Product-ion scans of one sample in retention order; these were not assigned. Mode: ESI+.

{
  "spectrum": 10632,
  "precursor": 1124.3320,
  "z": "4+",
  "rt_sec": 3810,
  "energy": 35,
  "peakList": [[1534.964, 100], [1534.040, 92], [713.582, 42], [1023.138, 21], [1535.738, 20], [1378.547, 14], [656.490, 13], [1427.681, 12], [714.692, 11], [577.479, 11], [869.171, 9], [647.706, 9], [1592.410, 9], [1311.922, 9], [584.775, 8], [1201.080, 8], [613.481, 8], [1428.938, 8], [1503.768, 7], [582.180, 7], [1590.842, 7], [976.338, 7]]
}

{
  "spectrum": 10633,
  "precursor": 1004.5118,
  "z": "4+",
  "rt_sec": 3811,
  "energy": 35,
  "peakList": [[1081.770, 100], [986.608, 92], [1082.420, 51], [985.760, 47], [1371.814, 46], [1079.876, 39], [1131.838, 30], [629.634, 30], [777.136, 28], [987.425, 23], [348.221, 17], [1045.751, 17], [1043.746, 16], [1219.304, 16], [1044.536, 16], [915.210, 16], [1170.882, 15], [844.382, 15], [1128.976, 12], [659.461, 11], [1129.926, 11], [1142.260, 11]]
}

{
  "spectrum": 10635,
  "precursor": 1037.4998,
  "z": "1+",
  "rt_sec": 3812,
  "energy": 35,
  "peakList": [[1019.281, 100], [1001.319, 60], [839.326, 10], [857.230, 4]]
}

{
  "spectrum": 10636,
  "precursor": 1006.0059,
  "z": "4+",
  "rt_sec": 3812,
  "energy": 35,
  "peakList": [[1079.343, 100], [1169.634, 78], [986.304, 62], [1131.150, 60], [1081.636, 57], [1129.608, 42], [1093.276, 42], [922.681, 41], [948.057, 37], [1219.134, 36], [1215.465, 32], [695.376, 28], [1092.269, 25], [1186.315, 25], [969.272, 24], [1199.257, 23], [1082.649, 23], [1372.183, 23], [628.860, 23], [868.540, 21], [857.167, 20], [807.118, 19]]
}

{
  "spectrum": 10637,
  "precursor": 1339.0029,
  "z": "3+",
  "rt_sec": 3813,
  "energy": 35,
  "peakList": [[1621.070, 100], [1478.303, 78], [1371.006, 56], [1621.956, 29], [1420.848, 29], [1383.897, 25], [1634.903, 25], [1371.862, 23], [1477.490, 20], [1620.133, 15], [1634.172, 15], [1491.158, 15], [777.146, 13], [1491.946, 12], [1384.891, 12], [1421.760, 12], [1045.235, 10], [1434.354, 9], [1214.936, 9], [1633.550, 8], [776.193, 8], [1177.169, 7]]
}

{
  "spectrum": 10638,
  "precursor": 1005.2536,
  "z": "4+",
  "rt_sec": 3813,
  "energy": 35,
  "peakList": [[1091.363, 100], [1141.578, 83], [917.716, 67], [1227.247, 47], [1092.237, 44], [1214.415, 41], [1228.104, 35], [923.221, 35], [895.084, 29], [1090.036, 25], [695.189, 22], [1249.577, 21], [1434.894, 20], [709.398, 19], [1382.948, 19], [1199.286, 19], [740.834, 17], [868.113, 17], [843.580, 17], [620.871, 16], [661.589, 16], [1017.698, 15]]
}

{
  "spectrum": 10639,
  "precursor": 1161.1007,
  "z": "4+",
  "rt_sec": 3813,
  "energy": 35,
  "peakList": [[1349.845, 100], [973.635, 56], [1385.981, 55], [1348.985, 42], [1435.974, 41], [887.468, 41], [972.698, 32], [1350.681, 23], [1435.020, 23], [937.442, 21], [1485.410, 21], [1385.045, 16], [1542.905, 15], [837.203, 14], [780.172, 12], [1627.423, 11], [780.888, 10], [1486.289, 10], [938.304, 8], [916.136, 8], [936.646, 8], [964.484, 8]]
}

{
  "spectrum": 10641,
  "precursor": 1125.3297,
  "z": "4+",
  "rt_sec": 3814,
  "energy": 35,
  "peakList": [[1535.091, 100], [1535.922, 74], [714.517, 29], [713.759, 25], [1024.189, 19], [1379.258, 18], [656.605, 14], [657.445, 11], [1592.492, 7], [1062.039, 6], [1426.796, 6], [648.425, 5], [1427.656, 5], [1536.913, 5], [599.875, 4], [704.651, 4], [705.344, 4], [870.436, 3], [1200.759, 3], [647.715, 3], [1380.382, 3], [737.046, 3]]
}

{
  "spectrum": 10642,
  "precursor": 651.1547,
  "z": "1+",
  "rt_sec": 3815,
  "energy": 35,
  "peakList": [[271.069, 100], [520.227, 81], [272.044, 81], [519.298, 33], [566.151, 7], [434.180, 7], [633.916, 6], [404.170, 5], [433.121, 4], [476.105, 4]]
}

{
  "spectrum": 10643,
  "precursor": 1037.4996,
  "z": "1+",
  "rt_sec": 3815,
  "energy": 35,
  "peakList": [[1019.174, 100], [1001.442, 62], [1000.698, 14], [875.500, 4], [861.087, 3]]
}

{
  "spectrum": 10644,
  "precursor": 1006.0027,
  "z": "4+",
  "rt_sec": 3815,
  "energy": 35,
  "peakList": [[1169.724, 100], [1081.504, 95], [987.205, 84], [986.104, 82], [1082.265, 59], [1215.461, 36], [1092.965, 29], [777.187, 28], [843.265, 26], [1168.487, 25], [922.407, 25], [1079.316, 25], [1130.259, 24], [519.186, 24], [722.069, 23], [695.304, 19], [948.224, 18], [1496.582, 17], [996.697, 17], [1141.676, 15], [1216.445, 15], [857.182, 14]]
}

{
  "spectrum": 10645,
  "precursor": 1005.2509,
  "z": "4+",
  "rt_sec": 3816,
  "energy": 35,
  "peakList": [[1091.697, 100], [917.486, 91], [1141.425, 82], [1228.546, 69], [1384.203, 52], [935.720, 50], [951.291, 44], [843.459, 43], [1199.267, 41], [810.617, 40], [1183.457, 35], [394.314, 34], [875.052, 34], [1130.171, 34], [1265.807, 33], [861.673, 32], [947.678, 31], [868.216, 31], [927.660, 28], [1214.470, 28], [918.826, 27], [1227.259, 26]]
}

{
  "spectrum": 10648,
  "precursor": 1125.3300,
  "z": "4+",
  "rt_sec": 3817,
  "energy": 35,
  "peakList": [[1535.913, 100], [1534.995, 83], [656.872, 25], [713.589, 24], [1024.445, 20], [714.219, 15], [1023.694, 13], [1379.097, 12], [1427.515, 9], [1379.842, 9], [704.884, 7], [1426.569, 6], [648.000, 6], [1592.061, 5], [714.966, 5], [1062.345, 4], [1486.664, 4], [1428.806, 4], [1061.562, 3], [763.155, 3], [1026.051, 3], [1649.497, 3]]
}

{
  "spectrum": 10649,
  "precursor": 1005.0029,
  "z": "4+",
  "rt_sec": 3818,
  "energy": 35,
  "peakList": [[1091.433, 100], [1092.446, 71], [917.804, 69], [985.111, 53], [695.009, 49], [1228.162, 46], [917.045, 44], [1384.365, 36], [895.045, 35], [777.137, 32], [1142.157, 28], [843.228, 27], [1562.348, 27], [929.341, 25], [1370.647, 25], [1199.039, 25], [986.914, 25], [848.674, 23], [1214.885, 23], [879.665, 20], [671.015, 20], [841.858, 20]]
}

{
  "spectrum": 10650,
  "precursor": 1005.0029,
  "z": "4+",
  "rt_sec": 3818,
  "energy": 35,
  "peakList": [[1081.490, 100], [1218.973, 24], [985.930, 21], [986.872, 20], [867.794, 19], [868.758, 19], [1169.697, 17], [1141.695, 16], [843.374, 16], [1216.254, 16], [427.169, 15], [1079.656, 14], [1269.647, 14], [1092.619, 13], [677.343, 12], [1215.310, 12], [777.086, 12], [869.507, 11], [946.985, 11], [1082.790, 10], [1259.176, 9], [969.428, 9]]
}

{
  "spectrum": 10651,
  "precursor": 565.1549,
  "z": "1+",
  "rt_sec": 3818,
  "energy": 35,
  "peakList": [[271.034, 100], [433.078, 49], [547.296, 5]]
}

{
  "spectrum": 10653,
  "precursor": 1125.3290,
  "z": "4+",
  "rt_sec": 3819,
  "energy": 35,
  "peakList": [[1535.190, 100], [1536.074, 96], [713.962, 47], [1534.396, 37], [1024.359, 19], [1023.749, 16], [1379.844, 16], [1379.170, 15], [657.148, 14], [1426.605, 12], [870.516, 11], [656.478, 11], [869.772, 10], [600.045, 7], [714.862, 6], [1592.282, 6], [705.083, 5], [869.041, 5], [1061.661, 4], [599.298, 4], [1062.349, 4], [1427.633, 4]]
}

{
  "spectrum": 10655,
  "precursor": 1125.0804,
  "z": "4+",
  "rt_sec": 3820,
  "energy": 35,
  "peakList": [[1535.375, 100], [714.188, 39], [1534.441, 36], [1023.912, 23], [713.202, 12], [1379.492, 8], [1378.646, 8], [656.558, 6], [869.925, 5], [1427.988, 5], [705.364, 5], [657.215, 4], [1592.364, 4], [1249.695, 4], [1426.711, 4], [1062.062, 4], [1536.565, 4]]
}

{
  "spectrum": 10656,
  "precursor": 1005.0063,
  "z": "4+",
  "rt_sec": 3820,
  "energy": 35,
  "peakList": [[1081.740, 100], [948.350, 41], [915.182, 32], [986.282, 30], [1169.609, 26], [1129.645, 22], [872.208, 21], [1132.034, 21], [1131.050, 20], [777.101, 20], [1128.987, 18], [987.323, 17], [1093.141, 17], [1219.096, 17], [928.245, 17], [1045.111, 17], [1049.431, 15], [1216.519, 15], [629.487, 15], [914.515, 14], [1063.553, 13], [1079.565, 13]]
}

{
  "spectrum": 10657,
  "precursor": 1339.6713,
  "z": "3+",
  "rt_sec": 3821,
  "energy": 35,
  "peakList": [[1634.529, 100], [1370.629, 92], [1477.977, 78], [1620.776, 77], [1621.430, 60], [1490.793, 50], [1491.619, 46], [1633.510, 44], [1384.335, 43], [1420.219, 40], [1421.361, 33], [1383.630, 31], [1371.476, 28], [1620.123, 26], [1433.647, 24], [1434.419, 23], [1477.228, 21], [777.107, 21], [1214.749, 19], [1044.383, 14], [1479.021, 13], [1385.222, 11]]
}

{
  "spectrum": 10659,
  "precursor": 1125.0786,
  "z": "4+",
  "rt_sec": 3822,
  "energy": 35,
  "peakList": [[1535.661, 100], [1534.921, 69], [713.576, 34], [714.522, 27], [656.940, 24], [1023.749, 23], [1534.248, 15], [1378.511, 13], [1379.265, 10], [1061.621, 8], [704.569, 7], [1024.903, 7], [1425.697, 6], [1428.716, 6], [1426.751, 5], [599.558, 5], [1427.609, 5], [1380.224, 5], [745.685, 5], [1592.633, 5], [647.786, 5], [542.414, 5]]
}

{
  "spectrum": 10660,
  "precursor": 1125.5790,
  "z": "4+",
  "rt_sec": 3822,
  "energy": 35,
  "peakList": [[1536.049, 100], [1535.249, 89], [1024.156, 33], [714.287, 32], [657.075, 21], [713.654, 20], [1379.529, 19], [705.266, 12], [1592.576, 10], [1537.028, 9], [1380.289, 9], [715.037, 7], [1534.529, 7], [1427.589, 7], [870.677, 6], [1426.796, 6], [1428.692, 6], [590.879, 5], [869.810, 5], [657.856, 5], [1593.256, 4], [820.565, 4]]
}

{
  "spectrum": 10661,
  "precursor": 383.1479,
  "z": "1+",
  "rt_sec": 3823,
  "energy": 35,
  "peakList": [[323.118, 100], [365.355, 35], [291.157, 31], [364.364, 15], [161.072, 10], [355.192, 10], [325.038, 8], [267.303, 7], [337.126, 6], [195.111, 5], [351.045, 5], [295.034, 4], [339.396, 4], [354.436, 4], [265.127, 3], [347.273, 3], [366.348, 3], [373.660, 3]]
}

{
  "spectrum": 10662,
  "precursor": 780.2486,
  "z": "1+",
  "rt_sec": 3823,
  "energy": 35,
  "peakList": [[617.538, 100], [599.068, 89], [762.361, 59], [649.435, 57], [616.834, 47], [435.159, 28], [711.575, 24], [618.418, 23], [761.417, 22], [270.732, 22], [699.348, 20], [736.150, 19], [614.227, 19], [374.223, 16], [238.211, 13], [650.486, 13], [631.135, 13], [646.409, 13], [738.908, 13], [716.483, 12], [734.352, 9], [600.404, 9]]
}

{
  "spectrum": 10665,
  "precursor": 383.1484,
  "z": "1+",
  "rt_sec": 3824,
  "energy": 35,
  "peakList": [[323.172, 100], [291.158, 30], [365.346, 27], [364.394, 15], [267.174, 10], [161.025, 8], [325.231, 6], [309.075, 5], [136.921, 4], [208.968, 4], [181.153, 3], [223.118, 3], [218.910, 3]]
}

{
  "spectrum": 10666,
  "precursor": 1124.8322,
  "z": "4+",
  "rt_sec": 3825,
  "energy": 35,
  "peakList": [[1534.593, 100], [1535.438, 71], [714.098, 26], [1023.396, 26], [656.478, 19], [714.940, 12], [1591.844, 12], [1536.406, 11], [704.910, 9], [1378.623, 9], [712.769, 9], [657.442, 8], [1377.935, 8], [1427.931, 7], [1427.062, 7], [1502.842, 6], [1379.796, 6], [870.463, 5], [1024.089, 5], [1249.149, 5], [1428.707, 5], [819.704, 5]]
}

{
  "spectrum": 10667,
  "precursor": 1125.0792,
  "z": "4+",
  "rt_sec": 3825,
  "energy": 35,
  "peakList": [[1534.955, 100], [1535.829, 48], [713.929, 36], [1023.868, 24], [656.395, 13], [1379.250, 12], [1536.516, 9], [657.040, 8], [1378.568, 6], [869.798, 6], [1591.933, 6], [599.854, 6], [1379.938, 6], [1427.703, 6], [714.965, 5], [870.462, 5], [543.385, 3], [712.714, 3], [1426.225, 3], [1425.214, 3]]
}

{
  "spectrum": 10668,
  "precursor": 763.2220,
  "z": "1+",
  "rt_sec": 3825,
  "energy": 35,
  "peakList": [[519.059, 100], [271.211, 100], [515.323, 40], [677.361, 30], [745.172, 24], [689.299, 17], [719.595, 16], [703.365, 16], [351.387, 15], [701.430, 14], [721.218, 14], [682.482, 14], [426.165, 13], [295.158, 13], [646.356, 13], [601.289, 13], [632.699, 12], [709.521, 12], [226.896, 11], [571.838, 10], [629.646, 10], [567.231, 10]]
}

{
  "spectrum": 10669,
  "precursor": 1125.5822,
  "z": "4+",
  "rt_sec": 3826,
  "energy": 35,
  "peakList": [[1535.529, 100], [1536.338, 44], [714.159, 29], [1024.230, 27], [657.068, 19], [1534.659, 10], [1379.484, 10], [715.108, 10], [1427.721, 8], [1592.359, 7], [869.995, 5], [713.489, 5], [1426.831, 4], [699.681, 4], [705.090, 4], [657.913, 4], [1429.781, 3], [1537.504, 3], [599.592, 3]]
}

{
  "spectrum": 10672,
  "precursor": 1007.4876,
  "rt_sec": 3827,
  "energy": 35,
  "peakList": [[989.203, 100], [311.119, 5], [518.964, 4], [971.369, 3]]
}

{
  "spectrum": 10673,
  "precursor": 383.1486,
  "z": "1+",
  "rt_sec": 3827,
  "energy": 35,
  "peakList": [[323.138, 100], [365.336, 38], [291.264, 20], [364.299, 14], [325.273, 10], [283.219, 7], [337.142, 6], [161.047, 6], [257.141, 4], [251.109, 4], [347.197, 3], [366.315, 3]]
}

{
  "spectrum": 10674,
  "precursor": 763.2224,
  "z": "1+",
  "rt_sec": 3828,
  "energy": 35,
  "peakList": [[271.063, 100], [519.070, 56], [587.171, 51], [745.043, 35], [719.479, 29], [731.079, 24], [601.328, 21], [677.133, 18], [437.482, 18], [475.218, 16], [589.203, 13], [642.580, 11], [667.073, 10], [508.226, 10], [542.096, 9], [748.460, 9], [557.213, 9], [429.186, 8], [717.300, 8], [550.927, 8], [515.992, 8], [687.500, 8]]
}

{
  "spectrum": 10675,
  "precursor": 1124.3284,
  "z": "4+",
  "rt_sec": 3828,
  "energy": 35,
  "peakList": [[1535.695, 100], [1536.413, 68], [1535.024, 67], [714.535, 39], [1024.430, 36], [713.740, 32], [656.985, 24], [870.283, 19], [1379.900, 14], [1427.745, 11], [705.270, 11], [1592.676, 10], [1023.670, 10], [1062.037, 8], [600.109, 7], [657.997, 7], [1428.662, 6], [1379.173, 6], [1593.309, 6], [1426.606, 6], [715.675, 6], [1503.819, 5]]
}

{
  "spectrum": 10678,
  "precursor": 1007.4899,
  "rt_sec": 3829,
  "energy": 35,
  "peakList": [[989.192, 100], [311.160, 8], [971.507, 3]]
}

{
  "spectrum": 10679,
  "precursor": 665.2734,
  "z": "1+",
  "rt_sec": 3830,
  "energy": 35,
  "peakList": [[633.153, 100], [647.387, 79], [325.115, 50], [407.181, 26], [517.020, 23], [273.145, 20], [589.259, 20], [615.275, 19], [529.221, 13], [259.211, 10], [341.196, 10], [365.119, 8], [267.069, 8], [271.291, 8], [646.752, 7], [393.173, 7], [485.226, 7], [632.473, 6], [497.117, 6], [315.181, 6], [347.218, 5], [605.247, 5]]
}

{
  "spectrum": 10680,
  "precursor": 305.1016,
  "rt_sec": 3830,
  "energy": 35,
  "peakList": [[202.944, 100]]
}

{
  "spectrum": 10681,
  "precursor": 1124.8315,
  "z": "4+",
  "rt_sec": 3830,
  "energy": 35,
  "peakList": [[1534.610, 100], [1535.243, 93], [1535.984, 50], [1533.992, 35], [1378.975, 34], [1023.211, 33], [656.561, 30], [1024.143, 21], [704.416, 18], [712.876, 17], [647.836, 16], [714.418, 14], [600.252, 14], [713.740, 10], [1427.807, 9], [715.073, 8], [576.803, 8], [1445.789, 8], [1377.746, 7], [1429.437, 7], [1426.878, 7], [859.819, 7]]
}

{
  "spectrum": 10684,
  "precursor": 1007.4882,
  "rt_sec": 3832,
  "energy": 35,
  "peakList": [[989.276, 100], [971.316, 12], [311.045, 9], [988.613, 7], [519.173, 5], [827.102, 5], [859.477, 4]]
}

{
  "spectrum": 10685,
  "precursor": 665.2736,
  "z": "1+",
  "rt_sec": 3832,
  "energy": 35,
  "peakList": [[647.283, 100], [633.302, 90], [325.262, 61], [517.197, 34], [615.205, 33], [632.662, 28], [407.279, 25], [273.243, 25], [589.218, 20], [529.351, 16], [259.172, 15], [393.171, 13], [497.248, 12], [271.274, 12], [267.147, 10], [365.091, 9], [341.179, 8], [343.179, 8], [305.123, 6], [571.392, 6], [361.058, 6], [347.198, 6]]
}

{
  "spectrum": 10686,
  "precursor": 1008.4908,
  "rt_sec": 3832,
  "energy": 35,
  "peakList": [[990.237, 100], [311.157, 4], [471.177, 4]]
}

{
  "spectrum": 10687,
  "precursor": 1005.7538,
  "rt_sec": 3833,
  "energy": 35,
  "peakList": [[987.360, 100], [777.115, 27], [843.401, 25], [677.156, 22], [930.996, 21], [961.723, 20], [917.434, 18], [867.956, 16], [945.810, 16], [908.788, 15], [969.572, 15], [695.326, 15], [929.090, 14], [857.012, 12], [519.201, 12], [713.248, 12], [948.395, 12], [985.271, 11], [914.740, 11], [778.088, 10], [654.120, 10], [783.417, 9]]
}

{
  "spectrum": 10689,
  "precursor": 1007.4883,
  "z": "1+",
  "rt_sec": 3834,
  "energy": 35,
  "peakList": [[990.253, 100], [520.206, 7], [518.976, 5], [972.545, 5], [312.110, 3]]
}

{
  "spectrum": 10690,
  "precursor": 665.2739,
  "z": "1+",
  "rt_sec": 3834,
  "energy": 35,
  "peakList": [[633.198, 100], [647.253, 73], [325.135, 44], [517.175, 23], [407.200, 22], [615.280, 17], [259.147, 17], [589.273, 15], [393.190, 13], [271.273, 12], [273.210, 12], [529.230, 12], [361.235, 7], [305.119, 7], [485.184, 6], [497.240, 6], [341.299, 6], [499.229, 6], [282.074, 4], [605.287, 4], [267.139, 4], [347.141, 4]]
}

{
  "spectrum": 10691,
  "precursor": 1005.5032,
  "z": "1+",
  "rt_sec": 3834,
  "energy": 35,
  "peakList": [[843.352, 100], [986.052, 52], [857.110, 44], [987.676, 34], [467.149, 28], [713.210, 27], [749.357, 24], [308.204, 24], [868.272, 22], [781.963, 21], [966.583, 21], [991.676, 18], [897.500, 16], [928.851, 14], [969.418, 14], [917.419, 14], [698.751, 13], [834.855, 13], [560.953, 13], [631.022, 13], [815.559, 11], [761.838, 11]]
}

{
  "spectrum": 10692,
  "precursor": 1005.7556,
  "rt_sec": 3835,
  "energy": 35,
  "peakList": [[843.380, 100], [987.205, 69], [985.873, 58], [923.019, 38], [777.343, 33], [694.988, 24], [776.723, 20], [363.308, 20], [918.737, 18], [781.538, 17], [915.036, 17], [928.687, 16], [914.245, 16], [949.014, 15], [677.299, 14], [825.392, 14], [626.725, 14], [810.241, 13], [823.904, 13], [463.230, 12], [713.345, 12], [521.504, 12]]
}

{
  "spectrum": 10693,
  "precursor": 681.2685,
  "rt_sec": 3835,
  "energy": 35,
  "peakList": [[663.009, 100], [301.135, 99], [549.184, 43], [405.171, 29], [631.235, 19], [271.247, 14], [637.362, 12], [325.221, 11], [649.292, 11], [645.288, 9], [605.292, 9], [533.422, 9], [595.032, 7], [341.130, 6], [621.259, 5], [286.116, 5], [531.048, 5], [619.423, 5], [653.200, 5], [532.817, 4], [423.011, 4], [345.215, 3]]
}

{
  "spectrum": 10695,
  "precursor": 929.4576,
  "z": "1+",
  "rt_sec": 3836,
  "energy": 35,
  "peakList": [[767.293, 100], [677.461, 11], [749.457, 10], [645.423, 8], [893.391, 6], [875.427, 5], [791.404, 3]]
}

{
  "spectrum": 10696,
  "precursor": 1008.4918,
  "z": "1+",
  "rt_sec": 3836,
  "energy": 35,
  "peakList": [[990.217, 100], [311.196, 9], [716.203, 6], [828.327, 6], [972.401, 5], [520.054, 4], [312.194, 4], [686.370, 3], [964.536, 3]]
}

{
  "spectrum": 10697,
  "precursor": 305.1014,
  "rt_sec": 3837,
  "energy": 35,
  "peakList": [[203.030, 100]]
}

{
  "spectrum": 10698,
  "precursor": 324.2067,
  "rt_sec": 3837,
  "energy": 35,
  "peakList": [[268.197, 100]]
}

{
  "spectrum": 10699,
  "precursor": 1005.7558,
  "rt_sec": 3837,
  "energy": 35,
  "peakList": [[987.332, 100], [843.287, 50], [985.954, 41], [857.164, 27], [695.316, 23], [629.042, 19], [945.559, 17], [309.085, 17], [918.825, 17], [825.428, 13], [675.526, 13], [839.725, 13], [931.609, 12], [782.251, 12], [814.750, 11], [924.286, 10], [917.419, 10], [968.884, 9], [988.160, 8], [767.379, 8], [757.072, 8], [939.575, 7]]
}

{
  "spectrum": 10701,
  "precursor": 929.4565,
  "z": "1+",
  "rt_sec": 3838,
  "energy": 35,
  "peakList": [[767.290, 100], [677.395, 10], [749.442, 8], [645.398, 6], [893.373, 5], [875.380, 4], [791.557, 3]]
}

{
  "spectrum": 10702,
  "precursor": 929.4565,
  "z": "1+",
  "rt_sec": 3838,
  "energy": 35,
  "peakList": [[768.451, 100], [767.567, 29], [678.372, 12], [750.399, 11], [894.439, 7], [646.338, 7], [876.401, 6], [677.314, 4], [792.559, 3], [645.577, 3]]
}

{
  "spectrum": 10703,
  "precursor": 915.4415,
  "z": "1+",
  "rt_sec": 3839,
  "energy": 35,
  "peakList": [[753.249, 100], [735.291, 10], [663.423, 9], [879.342, 6], [861.383, 6], [897.246, 4], [631.425, 4], [795.371, 3]]
}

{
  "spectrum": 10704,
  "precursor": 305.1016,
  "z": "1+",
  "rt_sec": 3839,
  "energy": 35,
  "peakList": [[203.009, 100]]
}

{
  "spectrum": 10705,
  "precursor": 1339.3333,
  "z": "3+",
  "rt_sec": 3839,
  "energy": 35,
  "peakList": [[1621.089, 100], [1478.384, 83], [1371.100, 64], [1621.887, 40], [1477.491, 30], [1634.593, 29], [1421.253, 29], [1491.235, 23], [1384.555, 18], [1420.632, 16], [1370.294, 14], [1045.230, 12], [776.981, 12], [1491.979, 10], [1130.683, 10], [1633.962, 10], [1372.050, 9], [1620.108, 9], [1635.425, 8], [1214.908, 8], [1176.947, 8], [1383.518, 7]]
}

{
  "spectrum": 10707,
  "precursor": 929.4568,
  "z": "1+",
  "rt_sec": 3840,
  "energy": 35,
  "peakList": [[767.280, 100], [677.364, 11], [749.365, 8], [645.338, 6], [893.373, 5], [875.327, 4]]
}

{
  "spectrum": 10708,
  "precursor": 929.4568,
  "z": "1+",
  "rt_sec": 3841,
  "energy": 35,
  "peakList": [[768.319, 100], [767.264, 17], [678.364, 10], [750.456, 8], [646.423, 6], [894.448, 6], [876.363, 5], [792.454, 4], [677.398, 3]]
}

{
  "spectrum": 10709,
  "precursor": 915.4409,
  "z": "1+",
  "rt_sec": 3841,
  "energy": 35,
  "peakList": [[753.296, 100], [663.406, 10], [735.514, 8], [879.419, 6], [631.421, 6], [861.384, 4]]
}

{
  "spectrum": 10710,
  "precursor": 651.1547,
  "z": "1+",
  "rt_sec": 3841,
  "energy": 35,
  "peakList": [[271.079, 100], [272.156, 84], [520.153, 84], [519.071, 28], [566.044, 11], [476.153, 6], [434.180, 6], [433.128, 4], [404.279, 3]]
}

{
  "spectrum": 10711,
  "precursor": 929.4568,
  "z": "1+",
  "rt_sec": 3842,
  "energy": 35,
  "peakList": [[769.391, 100], [768.544, 30], [767.292, 11], [679.478, 11], [751.441, 9], [895.342, 6], [877.311, 6], [647.319, 5], [645.291, 4], [793.559, 4], [678.498, 3], [913.442, 3]]
}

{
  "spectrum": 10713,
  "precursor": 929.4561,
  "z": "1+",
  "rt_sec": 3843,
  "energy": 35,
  "peakList": [[768.361, 100], [767.398, 21], [678.383, 10], [750.385, 8], [894.467, 7], [876.413, 6], [646.381, 5], [677.523, 4], [792.422, 4]]
}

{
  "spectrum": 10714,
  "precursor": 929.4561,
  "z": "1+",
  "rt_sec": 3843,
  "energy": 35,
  "peakList": [[769.319, 100], [768.579, 24], [767.582, 12], [679.388, 11], [751.487, 9], [877.434, 6], [895.300, 5], [678.315, 4], [645.443, 3], [793.435, 3]]
}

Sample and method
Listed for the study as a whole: Petroselinum crispum, blank sample
Acquired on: LTQ-FT (Thermo Fisher Scientific)
Sample: treatment: greenhouse grown, 15N labeled; organism: Petroselinum crispum; tissue: shoot
Study: LC-MS analysis of parsley
